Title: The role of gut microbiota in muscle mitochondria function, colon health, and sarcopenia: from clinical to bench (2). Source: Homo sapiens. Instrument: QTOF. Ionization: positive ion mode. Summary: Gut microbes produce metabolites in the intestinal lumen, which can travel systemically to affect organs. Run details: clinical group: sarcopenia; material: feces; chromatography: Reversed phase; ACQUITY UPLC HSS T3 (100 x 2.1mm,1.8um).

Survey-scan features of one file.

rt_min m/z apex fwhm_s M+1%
0.90 317.040 8.7e2 4 -
0.90 117.022 8.6e2 5 -
0.90 334.978 8.6e2 2 -
0.90 412.992 8.5e2 2 -
0.90 210.158 8.3e2 2 -
0.90 333.017 7.0e2 6 -
0.90 247.004 5.9e2 4 -
0.90 102.970 5.8e2 5 -
0.90 256.965 5.8e2 2 -
0.90 262.981 5.6e2 3 -
0.90 244.016 5.2e2 4 -
0.90 75.483 4.9e2 2 -
0.90 99.012 4.7e2 4 -
0.90 338.967 4.6e2 2 -
0.90 85.065 3.8e2 4 -
0.90 84.959 3.3e2 4 -
0.90 274.967 3.0e2 3 -
0.91 126.103 1.2e3 4 -
0.91 122.002 1.1e3 5 -
0.91 117.102 1.0e3 5 -
0.91 83.060 1.0e3 3 -
0.91 180.980 9.6e2 4 -
0.91 109.076 6.9e2 4 -
0.91 214.981 6.6e2 6 -
0.91 200.175 4.8e2 3 -
0.91 131.010 3.5e2 5 -
0.91 196.957 2.9e2 4 -
0.92 194.962 7.1e2 11 -
0.92 104.993 6.5e2 5 -
0.92 351.976 1.3e3 5 24
0.92 185.164 7.1e2 3 -
0.92 278.979 4.4e2 4 -
0.92 62.991 3.9e2 10 -
0.92 243.997 3.6e2 2 -
0.93 89.108 8.7e2 4 -
0.93 152.022 7.3e2 5 -
0.93 214.945 6.2e2 13 -
0.93 137.046 5.5e2 7 -
0.93 198.967 5.2e2 6 -
0.93 277.981 3.1e2 2 -
0.95 213.124 9.0e2 4 -
0.95 316.046 3.9e2 2 -
0.95 296.084 3.6e2 2 -
0.95 203.150 3.0e2 2 -
0.96 234.047 9.4e2 4 -
0.96 76.076 2.9e2 2 -
0.96 301.260 1.3e3 2 -
0.96 140.070 1.1e3 2 -
0.96 116.107 1.0e3 2 -
0.96 82.065 8.8e2 4 -
0.96 138.092 8.0e2 3 -
0.96 183.112 7.6e2 3 -
0.96 202.118 5.3e2 4 -
0.96 309.033 4.2e2 3 -
0.96 399.144 4.0e2 3 -
0.96 98.097 2.9e2 2 -
0.97 176.165 1.2e3 3 -
0.97 195.161 4.7e2 3 -
0.97 201.159 4.1e2 2 -
0.97 241.155 3.5e2 3 -
0.98 130.108 1.1e3 3 -
0.99 141.066 9.6e2 3 -
0.99 174.149 5.9e2 3 -
0.99 135.091 5.5e2 3 -
0.99 62.019 4.3e2 7 -
0.99 130.087 4.2e2 8 -
1.00 329.988 9.2e2 9 -
1.00 65.994 6.8e2 11 -
1.00 136.087 6.6e2 3 -
1.00 150.951 5.8e2 8 -
1.00 249.980 4.5e2 4 -
1.01 144.989 1.0e3 7 -
1.01 153.102 4.5e2 6 -
1.01 122.072 3.8e2 2 -
1.01 150.091 1.2e3 3 -
1.01 61.011 1.1e3 12 -
1.01 292.958 1.0e3 12 -
1.01 123.092 9.8e2 3 -
1.01 78.014 3.7e2 5 -
1.01 255.964 3.6e2 4 -
1.02 157.133 1.2e3 3 -
1.02 117.055 8.1e2 2 -
1.02 109.077 4.1e2 2 -
1.02 270.976 4.0e2 9 -
1.03 105.982 1.1e3 7 -
1.03 149.107 8.5e2 2 -
1.03 69.070 5.3e2 3 -
1.03 98.497 5.2e2 10 -
1.03 72.045 4.6e2 3 -
1.03 158.118 4.4e2 8 -
1.04 167.115 1.2e3 3 -
1.04 152.107 9.2e2 3 -
1.04 203.139 7.3e2 5 -
1.04 51.477 5.8e2 16 -
1.04 137.071 5.4e2 2 -
1.04 111.091 5.1e2 4 -
1.05 98.993 8.6e2 12 -
1.05 99.092 7.3e2 3 -
1.05 152.071 4.7e2 3 -
1.05 246.153 2.4e2 2 -
